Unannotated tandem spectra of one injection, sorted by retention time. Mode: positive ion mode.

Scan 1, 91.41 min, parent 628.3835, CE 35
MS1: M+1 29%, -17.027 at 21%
611.314|100,
507.084|18,
329.024|4,
561.299|3,
357.085|3,
417.296|2,
264.841|2,
593.103|2

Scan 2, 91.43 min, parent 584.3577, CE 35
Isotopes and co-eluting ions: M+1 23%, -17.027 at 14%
567.336|100,
463.201|17,
566.692|6,
312.794|3,
398.860|2

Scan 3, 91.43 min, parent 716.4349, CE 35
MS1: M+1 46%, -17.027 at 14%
699.307|100,
595.319|16,
417.285|12,
504.812|8,
681.083|8,
698.338|7,
551.264|5,
308.960|4,
427.375|4,
375.357|3

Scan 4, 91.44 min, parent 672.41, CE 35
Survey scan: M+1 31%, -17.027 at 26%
655.189|100,
551.392|7,
445.010|4,
400.817|3,
251.009|3,
521.225|3,
612.243|3,
416.812|2,
453.093|2,
269.154|2

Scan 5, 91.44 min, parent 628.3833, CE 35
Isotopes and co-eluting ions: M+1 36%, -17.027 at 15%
611.378|100,
507.284|37,
610.707|9,
276.994|4,
538.040|4,
586.708|2,
210.844|2

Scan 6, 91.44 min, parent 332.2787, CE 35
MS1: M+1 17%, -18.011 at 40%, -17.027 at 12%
279.286|100,
314.303|51,
315.097|35,
227.033|19,
240.206|17,
169.002|17,
283.010|14,
164.056|12,
221.165|12,
183.078|12

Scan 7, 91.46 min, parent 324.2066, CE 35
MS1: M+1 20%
268.214|100,
212.114|4

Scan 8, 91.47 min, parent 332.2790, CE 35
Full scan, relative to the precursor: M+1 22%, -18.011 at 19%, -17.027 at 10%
279.266|100,
314.165|75,
265.286|57,
315.338|42,
300.894|31,
210.882|26,
116.959|24,
199.019|24,
165.157|21,
192.212|21

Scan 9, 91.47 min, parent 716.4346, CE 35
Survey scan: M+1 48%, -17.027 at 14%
699.205|100,
595.302|16,
313.167|5,
357.092|4,
549.018|4,
551.168|3,
611.387|3,
344.668|3,
355.272|2,
309.329|2

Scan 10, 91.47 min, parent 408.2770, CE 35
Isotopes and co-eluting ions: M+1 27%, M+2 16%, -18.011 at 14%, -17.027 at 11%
390.894|100,
151.087|58,
309.336|57,
191.038|48,
282.190|48,
227.272|39,
203.876|34,
372.461|32,
359.228|28,
171.135|26

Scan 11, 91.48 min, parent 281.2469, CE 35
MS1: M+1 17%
263.140|100,
239.041|27,
169.144|18,
183.134|14,
223.057|14,
94.891|12,
205.228|10,
189.053|9,
249.775|8,
127.172|8

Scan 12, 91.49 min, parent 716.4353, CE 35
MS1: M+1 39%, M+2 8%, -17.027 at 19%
699.379|100,
461.076|12,
593.014|9,
595.304|7,
373.384|6,
504.757|5,
473.285|5,
697.735|5,
680.966|4,
655.279|4

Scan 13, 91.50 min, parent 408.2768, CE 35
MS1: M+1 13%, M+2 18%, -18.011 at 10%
390.071|100,
359.162|86,
343.091|46,
355.070|35,
391.265|33,
256.259|26,
372.974|24,
174.826|22,
208.910|21,
236.240|20

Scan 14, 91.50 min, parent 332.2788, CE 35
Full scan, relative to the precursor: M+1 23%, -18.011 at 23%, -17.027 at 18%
279.312|100,
237.153|93,
314.694|39,
265.886|31,
254.928|24,
252.863|12,
96.877|12

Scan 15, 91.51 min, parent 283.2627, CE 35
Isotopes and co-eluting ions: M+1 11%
265.229|100,
247.167|74,
225.202|14,
134.990|13,
120.954|10,
148.976|10,
108.989|10,
239.186|6,
101.073|6,
167.092|5

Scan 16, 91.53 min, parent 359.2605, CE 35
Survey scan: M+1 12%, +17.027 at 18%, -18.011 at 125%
341.341|100,
251.225|23,
323.293|8,
265.164|6,
220.930|4,
315.138|4,
257.098|3,
142.864|3,
218.878|3,
211.227|2

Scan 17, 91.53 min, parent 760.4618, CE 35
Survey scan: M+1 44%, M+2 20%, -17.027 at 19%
743.141|100,
639.076|15,
311.345|13,
699.173|12,
549.278|6,
611.089|4,
725.113|4,
655.482|4,
222.901|3,
341.112|3

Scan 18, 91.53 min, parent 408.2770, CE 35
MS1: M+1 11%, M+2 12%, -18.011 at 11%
366.986|100,
183.015|89,
390.811|73,
169.170|68,
363.148|52

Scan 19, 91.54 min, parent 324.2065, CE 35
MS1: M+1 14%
268.131|100,
212.060|5

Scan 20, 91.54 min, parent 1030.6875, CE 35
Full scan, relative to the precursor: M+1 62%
1013.569|100,
950.464|51,
881.248|48,
1002.442|43,
994.637|19,
687.369|13,
278.860|10

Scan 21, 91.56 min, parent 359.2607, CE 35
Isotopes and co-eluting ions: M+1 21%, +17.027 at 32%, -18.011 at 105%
341.333|100,
251.202|21,
315.332|5,
247.257|4,
205.156|3,
233.173|3,
209.811|2

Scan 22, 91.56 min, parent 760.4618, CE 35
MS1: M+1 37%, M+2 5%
743.558|100,
742.953|46,
639.304|22,
373.362|13,
305.258|8,
359.139|6,
417.063|4,
397.308|4,
655.740|4,
460.730|3

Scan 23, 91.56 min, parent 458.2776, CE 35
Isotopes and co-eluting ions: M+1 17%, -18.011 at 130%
391.443|100,
375.907|89,
380.323|82,
441.188|79,
258.180|54,
330.654|53,
307.187|36,
440.104|34,
279.282|24,
412.401|24

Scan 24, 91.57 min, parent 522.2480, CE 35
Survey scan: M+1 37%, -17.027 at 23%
505.250|100,
504.402|91,
473.180|25,
400.406|25,
476.094|16,
184.119|14,
428.354|12,
380.316|12,
461.454|10,
325.166|6

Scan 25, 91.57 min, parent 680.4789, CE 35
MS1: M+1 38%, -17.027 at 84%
643.974|100,
321.981|96,
662.180|58

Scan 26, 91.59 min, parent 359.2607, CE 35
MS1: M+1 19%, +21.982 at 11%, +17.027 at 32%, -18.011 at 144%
341.297|100,
251.294|37,
265.301|17,
159.065|3,
133.126|3,
245.043|3,
241.223|2,
204.150|2,
301.009|2

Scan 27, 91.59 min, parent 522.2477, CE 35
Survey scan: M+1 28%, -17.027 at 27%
504.560|100,
505.407|73,
385.266|20,
434.523|16,
455.284|11,
202.164|4,
483.861|4

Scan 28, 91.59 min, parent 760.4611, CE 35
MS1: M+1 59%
743.281|100,
699.447|6,
372.929|5,
725.215|5,
637.277|5,
656.480|4,
655.216|3,
355.242|3,
592.901|3,
639.602|3

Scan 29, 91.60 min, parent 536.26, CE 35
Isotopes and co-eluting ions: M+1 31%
505.127|100,
385.185|14,
399.071|10,
432.004|5,
383.147|5,
518.845|3,
524.222|2,
468.268|2,
476.113|2

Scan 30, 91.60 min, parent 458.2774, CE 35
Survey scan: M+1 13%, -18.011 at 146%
439.886|100,
441.194|86,
417.740|50,
286.010|30,
372.024|29,
265.023|24,
163.189|21,
402.382|11,
258.272|7,
137.042|7

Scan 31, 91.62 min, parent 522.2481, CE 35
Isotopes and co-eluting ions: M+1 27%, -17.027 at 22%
505.121|100,
504.430|29,
503.378|14,
283.909|4,
505.870|2,
490.580|2

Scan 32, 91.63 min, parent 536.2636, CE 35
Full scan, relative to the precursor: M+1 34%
505.180|100,
399.223|10,
223.255|9,
464.167|8,
518.368|7,
385.213|5,
500.994|4,
265.210|4,
499.950|2,
426.100|2

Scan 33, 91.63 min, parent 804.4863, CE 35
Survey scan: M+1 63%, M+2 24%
787.466|100,
683.425|29,
416.993|21,
581.735|13,
489.161|11,
681.432|10,
356.956|9,
517.262|9,
311.357|6,
313.174|6

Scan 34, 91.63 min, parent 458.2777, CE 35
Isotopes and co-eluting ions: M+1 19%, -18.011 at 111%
439.922|100,
441.176|81,
367.415|21,
328.764|19,
141.149|16,
423.968|16,
386.876|14,
205.030|11,
369.971|10,
136.063|10

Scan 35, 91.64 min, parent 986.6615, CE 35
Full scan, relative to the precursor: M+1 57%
969.472|100,
968.697|39,
940.864|20,
855.868|17,
485.005|14,
689.422|11,
775.297|9,
766.916|8,
334.922|6,
387.321|6

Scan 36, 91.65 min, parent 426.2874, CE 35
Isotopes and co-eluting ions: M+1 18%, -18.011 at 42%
408.148|100,
166.968|51,
281.346|25,
398.022|11,
189.169|10,
175.043|10,
365.144|10,
321.314|9,
390.695|9,
355.193|7

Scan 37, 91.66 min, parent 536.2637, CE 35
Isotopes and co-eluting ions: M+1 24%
505.200|100,
384.917|14,
399.204|5,
487.450|5,
232.800|3,
383.186|3,
474.070|2

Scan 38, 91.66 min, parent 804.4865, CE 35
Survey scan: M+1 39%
787.313|100,
397.476|19,
683.685|18,
746.474|18,
463.442|14,
515.470|14,
371.079|10,
419.324|8,
637.365|7,
627.916|7

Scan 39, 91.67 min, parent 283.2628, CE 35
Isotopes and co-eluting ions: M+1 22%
265.190|100,
247.125|36,
274.694|22,
225.102|12,
109.089|11,
151.172|10,
177.142|10,
134.954|7,
157.148|7,
123.112|5

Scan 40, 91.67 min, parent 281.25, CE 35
263.244|100,
245.226|50,
239.293|27,
183.001|17,
205.192|16,
223.280|7,
161.113|7,
235.294|7,
97.059|7,
149.175|7

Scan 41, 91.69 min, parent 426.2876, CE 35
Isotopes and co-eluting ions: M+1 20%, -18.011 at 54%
408.131|100,
357.189|40,
131.077|20,
339.377|20,
284.194|17,
225.954|13,
341.392|12,
385.046|11,
160.925|10,
381.105|9

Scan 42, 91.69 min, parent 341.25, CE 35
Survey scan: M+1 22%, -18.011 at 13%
323.359|100,
305.337|8,
187.129|3,
312.983|3,
142.986|3,
299.182|3,
168.955|3,
191.156|3,
287.200|2

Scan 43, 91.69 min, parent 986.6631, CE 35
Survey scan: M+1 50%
969.469|100,
971.093|29,
441.050|18,
361.415|17,
945.620|12,
643.078|12,
781.569|7,
327.336|6

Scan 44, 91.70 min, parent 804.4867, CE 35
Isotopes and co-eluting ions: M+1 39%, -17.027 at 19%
787.283|100,
683.355|7,
373.278|7,
295.325|6,
786.258|5,
655.209|4,
353.005|4,
250.939|4,
328.826|3,
578.865|3

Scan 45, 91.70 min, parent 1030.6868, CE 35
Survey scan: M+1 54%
1013.251|100,
291.330|53,
777.575|53,
689.278|28

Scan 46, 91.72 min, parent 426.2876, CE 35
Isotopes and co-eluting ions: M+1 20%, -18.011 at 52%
224.268|100,
339.410|85,
408.198|43,
381.268|26,
237.126|20,
382.022|9

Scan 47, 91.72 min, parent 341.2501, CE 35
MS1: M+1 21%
323.322|100,
247.177|5,
156.971|5,
257.303|4,
211.040|4,
121.005|3,
305.016|3,
200.943|2,
296.317|2,
131.036|2

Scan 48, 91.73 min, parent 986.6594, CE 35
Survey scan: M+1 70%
969.412|100,
492.902|16,
926.745|15,
343.259|10,
951.916|8,
555.046|7

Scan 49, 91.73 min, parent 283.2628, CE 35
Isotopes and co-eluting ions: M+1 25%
265.220|100,
225.056|14,
149.152|11,
151.155|9,
176.173|9,
252.927|8,
101.068|7,
120.960|6,
134.982|6,
216.891|6

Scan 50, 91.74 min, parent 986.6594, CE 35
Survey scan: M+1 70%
970.554|100,
940.563|33,
969.823|28,
662.094|27,
972.034|16,
706.362|12,
897.307|10,
899.222|10,
968.537|9,
484.703|8

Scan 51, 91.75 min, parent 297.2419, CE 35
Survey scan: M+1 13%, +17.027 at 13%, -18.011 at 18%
279.251|100,
239.116|11,
197.028|8,
237.200|5,
221.200|4,
203.206|4,
210.988|3,
199.140|3,
139.012|3,
255.221|2

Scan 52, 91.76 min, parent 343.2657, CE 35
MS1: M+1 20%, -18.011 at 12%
325.289|100,
261.002|4,
216.892|2,
285.316|2

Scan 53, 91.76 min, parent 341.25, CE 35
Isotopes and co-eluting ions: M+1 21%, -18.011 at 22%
323.286|100,
169.104|10,
173.024|7,
187.039|6,
299.309|5,
200.974|4,
295.347|3,
305.317|3,
137.002|3,
147.071|3

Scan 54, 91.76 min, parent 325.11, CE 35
269.235|100,
268.304|44,
307.143|42,
288.961|37,
162.091|10,
270.853|8,
162.883|8,
277.065|7,
247.209|7,
109.045|7

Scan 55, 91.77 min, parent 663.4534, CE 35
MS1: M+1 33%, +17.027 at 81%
607.372|100,
551.291|51

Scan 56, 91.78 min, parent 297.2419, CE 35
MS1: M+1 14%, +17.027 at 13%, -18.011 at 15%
279.168|100,
239.199|10,
237.076|9,
197.131|8,
221.180|7,
139.016|6,
211.086|4,
261.308|4,
243.081|4,
168.811|3

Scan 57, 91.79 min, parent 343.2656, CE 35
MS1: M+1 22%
325.202|100,
301.315|11,
307.357|5,
173.934|3,
174.938|2,
123.053|2

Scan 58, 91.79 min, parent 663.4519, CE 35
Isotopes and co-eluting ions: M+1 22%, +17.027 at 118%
607.405|100,
551.231|25,
645.571|2

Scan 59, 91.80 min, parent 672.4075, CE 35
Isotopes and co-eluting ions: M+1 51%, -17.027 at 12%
655.258|100,
551.379|21,
419.443|6,
610.855|6,
385.408|5,
221.260|5,
653.288|3,
420.206|3,
260.003|2

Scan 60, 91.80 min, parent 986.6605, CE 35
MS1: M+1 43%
969.951|100,
970.629|30,
353.434|22,
362.223|16,
295.121|10,
397.334|9,
568.093|7,
387.282|7,
513.519|7,
942.957|6

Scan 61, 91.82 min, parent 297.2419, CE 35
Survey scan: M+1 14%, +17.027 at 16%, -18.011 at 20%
279.258|100,
237.204|8,
196.979|8,
239.121|7,
221.172|4,
141.030|3,
261.290|3,
171.128|2,
165.204|2,
207.124|2

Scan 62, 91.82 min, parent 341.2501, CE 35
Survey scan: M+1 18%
325.338|100,
307.242|5,
136.937|4,
311.373|4,
174.992|4,
109.105|4,
300.711|3,
307.968|3,
297.029|2,
289.128|2

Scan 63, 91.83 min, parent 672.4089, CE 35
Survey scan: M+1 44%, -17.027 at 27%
655.441|100,
654.801|47,
551.281|16,
505.099|4,
637.249|4,
653.453|3,
295.164|3,
507.432|3,
272.168|2,
400.929|2

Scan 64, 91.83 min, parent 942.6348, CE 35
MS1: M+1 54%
925.439|100,
397.207|82,
756.093|33,
370.898|22,
689.284|15,
529.414|13

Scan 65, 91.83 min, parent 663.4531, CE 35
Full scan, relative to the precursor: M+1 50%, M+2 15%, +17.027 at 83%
607.297|100,
551.315|51,
617.078|12,
495.439|6,
551.953|6

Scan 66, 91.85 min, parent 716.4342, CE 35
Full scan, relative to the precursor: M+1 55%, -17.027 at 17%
699.300|100,
595.238|29,
556.444|7,
251.136|6,
655.935|6,
373.277|5,
401.282|5,
478.942|4,
700.223|4,
309.138|4

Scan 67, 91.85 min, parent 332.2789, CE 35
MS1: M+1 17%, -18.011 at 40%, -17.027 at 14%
313.895|100,
283.242|79,
314.923|67,
279.260|58,
294.360|46,
264.845|41,
171.157|39,
297.035|31,
149.006|28,
169.008|26

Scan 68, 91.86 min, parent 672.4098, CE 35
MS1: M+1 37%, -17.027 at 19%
655.293|100,
551.155|11,
653.591|3,
647.793|2,
504.951|2

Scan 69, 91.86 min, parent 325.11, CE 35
269.215|100,
268.159|50,
307.291|27,
289.021|16,
271.170|13,
121.075|10,
297.051|4,
192.198|4,
204.839|4,
124.962|4

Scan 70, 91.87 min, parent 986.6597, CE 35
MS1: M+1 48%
970.513|100,
969.145|90,
926.489|62,
612.669|22,
308.885|13,
925.248|13,
485.288|11,
305.086|6

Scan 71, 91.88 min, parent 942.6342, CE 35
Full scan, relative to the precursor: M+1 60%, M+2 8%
925.278|100,
617.282|77,
830.411|41,
898.862|12

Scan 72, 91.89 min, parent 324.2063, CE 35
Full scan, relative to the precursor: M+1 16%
268.178|100,
265.113|2

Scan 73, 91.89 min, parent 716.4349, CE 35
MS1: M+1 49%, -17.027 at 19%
699.388|100,
595.317|18,
445.315|8,
479.410|7,
373.336|5,
637.262|5,
589.179|5,
639.059|4,
313.218|4,
593.322|4

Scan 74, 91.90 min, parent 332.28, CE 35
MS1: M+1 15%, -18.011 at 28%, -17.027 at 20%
314.064|100,
279.047|93,
314.835|49,
286.024|48,
237.965|37,
206.148|28,
151.102|24,
297.097|23,
182.823|22,
288.017|19

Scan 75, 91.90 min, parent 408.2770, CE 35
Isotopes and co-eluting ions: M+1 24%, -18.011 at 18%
367.152|100,
342.995|54,
362.378|52,
281.219|51,
287.034|41,
391.317|31,
215.051|25,
135.088|22,
146.821|13,
336.942|12

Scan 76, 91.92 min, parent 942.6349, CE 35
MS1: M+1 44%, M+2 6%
925.486|100,
397.128|21,
642.815|17,
871.562|12,
441.109|9,
423.020|5,
395.029|4,
837.243|3

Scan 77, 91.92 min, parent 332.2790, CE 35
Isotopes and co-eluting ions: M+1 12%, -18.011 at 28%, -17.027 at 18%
314.209|100,
279.252|92,
315.078|44,
283.137|30,
194.902|18,
221.157|17,
104.955|12,
108.961|10,
220.222|10,
261.109|9

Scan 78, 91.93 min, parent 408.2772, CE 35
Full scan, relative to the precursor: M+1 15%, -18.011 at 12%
390.031|100,
287.065|47,
318.872|31,
186.959|26,
341.286|25,
390.720|19,
359.418|16,
270.896|13,
246.291|11,
267.280|10

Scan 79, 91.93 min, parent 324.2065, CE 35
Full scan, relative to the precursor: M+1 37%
268.234|100,
212.022|4

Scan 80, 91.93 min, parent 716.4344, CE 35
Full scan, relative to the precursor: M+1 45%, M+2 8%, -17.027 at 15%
699.373|100,
698.059|16,
680.744|16,
667.711|14,
655.376|13,
595.505|12,
373.246|11,
271.022|7,
311.300|7,
551.299|7

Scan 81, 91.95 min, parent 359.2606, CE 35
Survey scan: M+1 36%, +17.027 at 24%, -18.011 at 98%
341.265|100,
251.281|25,
265.279|10,
187.131|3,
323.319|2,
233.131|2

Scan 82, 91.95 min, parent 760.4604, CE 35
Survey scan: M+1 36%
743.404|100,
699.632|9,
220.952|7,
373.363|6,
568.145|6,
386.050|5,
359.137|4,
403.040|4,
330.125|3,
527.594|2

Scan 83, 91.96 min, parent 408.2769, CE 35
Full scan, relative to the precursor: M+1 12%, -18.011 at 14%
362.157|100,
391.219|94,
362.899|91,
212.760|81,
351.377|76,
123.087|61,
209.238|58,
390.373|53,
183.120|43,
254.229|33

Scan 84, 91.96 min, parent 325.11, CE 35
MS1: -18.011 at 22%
269.257|100,
268.266|87,
307.278|38,
288.801|24,
163.099|13,
270.904|10,
247.306|7,
216.962|6,
180.118|6,
212.150|5

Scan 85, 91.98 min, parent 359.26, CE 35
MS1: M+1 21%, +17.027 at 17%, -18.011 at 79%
251.244|100,
340.801|60,
265.182|49,
247.148|28,
323.363|25,
315.209|17,
310.295|10,
270.092|7,
236.947|7,
127.022|7

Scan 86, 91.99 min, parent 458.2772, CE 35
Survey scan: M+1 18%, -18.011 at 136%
439.975|100,
159.146|25,
430.305|24,
423.416|19,
429.313|17,
441.244|11,
422.273|10,
244.100|9,
240.076|7,
263.129|7

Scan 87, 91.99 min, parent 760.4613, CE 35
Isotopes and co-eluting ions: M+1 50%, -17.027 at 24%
743.333|100,
373.149|15,
639.018|10,
666.851|6,
665.081|6,
593.292|5,
551.315|5,
269.306|5,
655.004|4,
533.469|3

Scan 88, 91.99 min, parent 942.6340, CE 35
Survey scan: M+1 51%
926.386|100,
925.192|52,
487.281|27,
324.901|25,
352.986|23,
641.196|14,
300.254|13,
342.934|13,
599.120|12,
494.333|12

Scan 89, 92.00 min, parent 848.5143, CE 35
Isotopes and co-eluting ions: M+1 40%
831.423|100,
637.234|21,
794.129|19,
804.974|12,
463.237|11,
697.284|9,
419.282|7,
593.497|6,
446.277|6,
309.105|5

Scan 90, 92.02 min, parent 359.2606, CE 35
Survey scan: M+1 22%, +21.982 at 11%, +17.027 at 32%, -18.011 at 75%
341.274|100,
251.236|21,
265.324|12,
289.047|6,
190.975|4,
203.154|3

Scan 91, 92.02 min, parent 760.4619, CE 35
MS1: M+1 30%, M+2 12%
743.239|100,
639.381|13,
699.353|13,
295.002|10,
655.389|10,
714.354|8,
313.232|7,
523.249|5,
549.174|5,
446.978|4

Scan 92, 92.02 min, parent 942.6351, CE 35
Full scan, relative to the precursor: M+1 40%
926.518|100,
776.172|17,
925.662|12,
504.263|10

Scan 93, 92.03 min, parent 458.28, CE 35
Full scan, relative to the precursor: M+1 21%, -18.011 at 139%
440.498|100,
187.158|67,
423.121|42,
319.118|27,
441.451|21,
398.417|21,
338.279|20,
173.211|20,
141.043|18,
409.303|18

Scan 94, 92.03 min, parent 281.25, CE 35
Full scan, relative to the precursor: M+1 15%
263.278|100,
245.160|80,
175.043|22,
133.089|15,
249.984|10,
217.200|9,
165.134|8,
129.013|7,
149.128|7,
234.837|5

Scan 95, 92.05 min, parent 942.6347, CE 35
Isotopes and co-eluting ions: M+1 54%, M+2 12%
926.301|100,
344.427|11,
925.482|11,
794.018|9,
646.403|7,
609.454|7,
521.973|6,
897.232|5,
370.938|5,
581.370|5

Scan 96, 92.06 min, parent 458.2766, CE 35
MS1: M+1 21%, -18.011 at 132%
440.030|100,
386.779|53,
441.325|43,
345.301|35,
358.289|29,
422.020|27,
394.079|20,
427.288|16,
207.981|16,
421.314|14

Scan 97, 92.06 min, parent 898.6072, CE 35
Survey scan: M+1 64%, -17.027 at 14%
881.488|100,
530.672|22,
793.249|21,
555.427|18,
573.141|15,
469.161|13,
643.727|9,
661.622|8,
606.309|6,
334.793|6

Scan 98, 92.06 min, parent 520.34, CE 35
502.488|100,
184.149|14,
446.229|4,
503.684|4,
489.082|3,
480.852|2

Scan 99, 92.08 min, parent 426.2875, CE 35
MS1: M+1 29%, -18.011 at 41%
408.266|100,
245.158|20,
357.187|15,
328.332|14,
377.076|13,
336.095|12,
341.369|10,
365.319|10,
408.891|10,
221.258|9

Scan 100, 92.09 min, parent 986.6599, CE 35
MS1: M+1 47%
969.316|100,
283.172|10,
298.740|8,
513.368|8,
379.065|8,
489.554|5,
881.948|5

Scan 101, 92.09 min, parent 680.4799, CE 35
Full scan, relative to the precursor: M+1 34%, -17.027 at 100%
593.260|100,
621.225|95,
300.347|72,
591.551|63,
623.372|62,
519.152|56,
663.243|51,
562.575|48,
569.950|21,
581.160|18

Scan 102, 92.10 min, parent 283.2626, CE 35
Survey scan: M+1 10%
265.184|100,
225.017|12,
149.102|11,
120.937|10,
239.111|10,
100.977|10,
135.091|9,
108.988|7,
123.010|7,
164.991|6

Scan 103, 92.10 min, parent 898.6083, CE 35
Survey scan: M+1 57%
881.360|100,
573.259|10,
289.339|6,
291.321|6,
764.830|6,
353.315|6,
397.079|3,
852.547|3,
355.140|3,
793.289|3

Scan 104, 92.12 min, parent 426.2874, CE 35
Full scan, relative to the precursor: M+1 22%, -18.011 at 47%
408.126|100,
409.211|33,
336.016|18,
360.303|16,
391.222|15,
380.303|14,
159.052|12,
352.293|11,
389.854|10,
181.106|7

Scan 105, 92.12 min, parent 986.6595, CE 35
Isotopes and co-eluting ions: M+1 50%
969.619|100,
767.134|27,
854.894|20

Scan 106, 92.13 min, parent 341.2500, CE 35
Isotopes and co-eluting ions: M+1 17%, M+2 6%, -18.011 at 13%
323.327|100,
211.051|7,
173.054|6,
143.073|4,
187.063|4,
168.979|3,
299.061|3,
183.099|2

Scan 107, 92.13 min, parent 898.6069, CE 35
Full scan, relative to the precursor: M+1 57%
881.290|100,
573.527|22,
793.467|10,
824.214|6,
485.036|6,
543.677|5,
378.981|4,
557.476|3,
291.318|3

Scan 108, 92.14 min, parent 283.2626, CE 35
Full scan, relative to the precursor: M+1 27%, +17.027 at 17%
265.234|100,
247.247|47,
225.052|24,
135.093|14,
149.151|13,
162.986|10,
128.984|7,
169.218|6,
114.991|5,
185.208|5

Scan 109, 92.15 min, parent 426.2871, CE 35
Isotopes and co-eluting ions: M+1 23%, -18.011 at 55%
408.110|100,
390.282|27,
202.949|21,
135.035|18,
337.386|17,
283.315|16,
353.229|15,
409.109|13,
396.168|11,
263.287|11

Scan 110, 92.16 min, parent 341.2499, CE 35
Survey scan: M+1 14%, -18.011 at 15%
323.349|100,
247.299|9,
199.244|7,
173.050|6,
135.050|4,
298.323|4,
183.056|3,
121.027|3,
212.794|3,
303.305|2

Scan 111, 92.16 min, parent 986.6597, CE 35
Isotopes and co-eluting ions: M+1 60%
969.480|100,
484.940|18,
826.469|12,
422.760|9,
617.238|7

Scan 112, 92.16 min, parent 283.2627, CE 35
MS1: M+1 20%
265.284|100,
247.255|35,
225.005|19,
100.937|14,
134.936|13,
97.023|11,
114.938|10,
255.275|9,
121.041|9,
94.943|8

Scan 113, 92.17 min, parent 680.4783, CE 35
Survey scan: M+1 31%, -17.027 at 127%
662.910|100,
430.982|95,
663.512|87,
613.219|71,
292.239|70,
620.143|60,
634.475|47,
522.600|41,
470.109|40,
566.526|30

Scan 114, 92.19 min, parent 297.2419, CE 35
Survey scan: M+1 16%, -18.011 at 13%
279.163|100,
261.207|5,
239.115|4,
221.188|3,
237.252|2

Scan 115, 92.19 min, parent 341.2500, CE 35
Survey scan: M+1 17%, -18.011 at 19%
323.372|100,
295.354|9,
143.094|7,
223.204|7,
305.200|4,
247.219|4,
173.013|3,
120.989|3,
299.360|3,
109.089|3

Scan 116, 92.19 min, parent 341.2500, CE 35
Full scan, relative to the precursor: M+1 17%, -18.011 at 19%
325.291|100,
301.367|10,
307.271|5,
249.187|5,
273.178|4,
123.160|3,
289.099|2,
174.969|2

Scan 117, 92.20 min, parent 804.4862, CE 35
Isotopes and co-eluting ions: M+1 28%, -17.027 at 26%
787.194|100,
683.275|18,
743.713|18,
592.876|14,
419.218|8,
516.146|6,
463.248|6,
441.521|6,
416.977|6,
699.669|5

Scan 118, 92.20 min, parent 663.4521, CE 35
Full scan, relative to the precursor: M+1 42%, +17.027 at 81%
607.458|100,
551.358|85,
495.405|6,
645.555|6,
555.686|3,
499.111|3,
516.337|3,
477.443|3

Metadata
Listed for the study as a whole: food metagenome, blank sample
Instrument: LTQ-FT (Thermo Fisher Scientific)
Sample: food: Liquid milk; organism: food metagenome
Dataset: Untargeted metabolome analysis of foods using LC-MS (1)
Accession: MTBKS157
